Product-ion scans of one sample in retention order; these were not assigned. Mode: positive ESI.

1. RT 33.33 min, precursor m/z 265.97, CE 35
249.01:100

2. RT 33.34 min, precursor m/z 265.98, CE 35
249.07:100

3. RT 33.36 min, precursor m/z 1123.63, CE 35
1065.58:100 1066.62:62 1105.68:22 1067.63:17 1106.67:15 994.67:8 1107.67:5 995.76:4 1095.68:3 1037.65:3

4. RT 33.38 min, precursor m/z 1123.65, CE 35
1065.61:100 1066.66:63 1105.67:25 1067.62:19 1106.67:16 994.60:7 1107.72:5 995.63:4 1037.63:4 1095.67:3

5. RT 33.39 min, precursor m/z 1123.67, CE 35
1065.59:100 1066.61:60 1105.64:21 1067.65:17 1106.67:15 994.62:7 1107.70:5 1095.57:4 995.60:3 1037.59:3

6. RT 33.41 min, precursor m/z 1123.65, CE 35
1065.66:100 1066.63:64 1105.67:27 1067.57:20 1106.64:16 994.65:6 1107.77:6 1095.63:5 995.62:3 1037.63:3

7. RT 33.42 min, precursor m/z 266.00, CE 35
249.04:100

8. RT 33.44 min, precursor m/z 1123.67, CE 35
1065.59:100 1066.62:65 1105.59:23 1067.69:21 1106.70:20 994.60:7 1107.75:5 1037.59:4 995.64:3 1095.52:3

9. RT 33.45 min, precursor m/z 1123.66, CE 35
1065.64:100 1066.61:54 1105.65:21 1067.63:19 1106.70:13 994.53:7 995.54:5 1107.78:4 1095.63:3 1037.66:3

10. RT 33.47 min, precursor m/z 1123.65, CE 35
1065.58:100 1066.61:67 1105.61:26 1067.75:20 1106.65:16 994.61:8 995.57:5 1107.78:4 1037.62:3 1095.56:3

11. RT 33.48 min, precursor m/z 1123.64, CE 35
1065.64:100 1066.66:57 1105.62:21 1067.60:18 1106.64:15 994.63:8 1107.74:5 1037.65:4 1095.64:4 995.64:4

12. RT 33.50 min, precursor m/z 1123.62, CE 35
1065.60:100 1066.61:71 1105.60:27 1067.70:20 1106.63:17 994.56:8 1107.69:6 1037.60:4 995.59:4 1095.54:3

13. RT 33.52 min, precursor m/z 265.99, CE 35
249.01:100

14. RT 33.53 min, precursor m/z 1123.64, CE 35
1065.56:100 1066.62:51 1105.63:23 1067.64:19 1106.64:14 994.61:6 1107.77:6 995.53:5 1095.51:4 1037.55:3

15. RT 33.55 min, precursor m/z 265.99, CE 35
249.06:100

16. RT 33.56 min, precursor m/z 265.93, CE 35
249.10:100

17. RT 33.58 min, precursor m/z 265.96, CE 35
249.03:100

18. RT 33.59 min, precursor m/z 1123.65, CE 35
1065.65:100 1066.62:55 1105.61:21 1067.59:18 1106.63:14 1107.70:7 994.65:7 995.66:4 1095.47:4 1037.64:3

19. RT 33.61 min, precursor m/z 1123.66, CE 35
1065.59:100 1066.57:66 1105.65:23 1067.60:21 1106.61:18 994.51:6 1107.64:6 995.62:5 1037.57:4 1095.57:4

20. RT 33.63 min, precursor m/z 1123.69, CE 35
1065.61:100 1066.60:59 1105.62:22 1067.66:20 1106.62:15 994.58:8 1107.76:5 1037.67:4 995.55:4 1095.59:3

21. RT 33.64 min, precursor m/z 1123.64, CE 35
1065.65:100 1066.64:59 1105.62:23 1067.64:19 1106.65:14 994.59:7 1037.68:5 1095.63:4 995.61:4 1107.83:4

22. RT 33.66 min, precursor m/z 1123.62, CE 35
1065.61:100 1066.62:69 1105.65:27 1067.61:18 1106.64:18 994.63:9 1107.65:6 1095.72:5 1037.56:4 1038.74:4

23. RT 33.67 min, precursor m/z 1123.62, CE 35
1065.60:100 1066.65:50 1105.59:23 1067.74:18 1106.65:14 994.61:7 1107.71:4 995.63:4 1037.59:4 1095.53:3

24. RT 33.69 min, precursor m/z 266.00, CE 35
249.13:100

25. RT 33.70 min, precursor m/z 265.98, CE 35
248.98:100

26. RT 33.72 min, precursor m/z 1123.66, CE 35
1065.61:100 1066.62:64 1105.62:27 1067.60:18 1106.67:17 994.60:6 995.58:5 1107.69:5 1037.67:4 1096.65:3

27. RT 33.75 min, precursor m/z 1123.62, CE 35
1065.62:100 1066.64:63 1105.61:23 1067.64:18 1106.65:14 994.60:6 1107.71:5 995.61:4 1095.57:3 863.48:3

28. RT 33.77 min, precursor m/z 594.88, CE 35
433.01:100 287.12:30 449.06:2

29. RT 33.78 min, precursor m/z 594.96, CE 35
433.01:100 287.12:29 449.11:1

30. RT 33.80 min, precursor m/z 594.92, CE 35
432.99:100 287.12:31 449.19:2

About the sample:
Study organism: Lotus japonicus
MS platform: LTQ-FT (Thermo Fisher Scientific)
Sample: tissue: stem; organism: Lotus japonicus; ecotype: MG-20
Project: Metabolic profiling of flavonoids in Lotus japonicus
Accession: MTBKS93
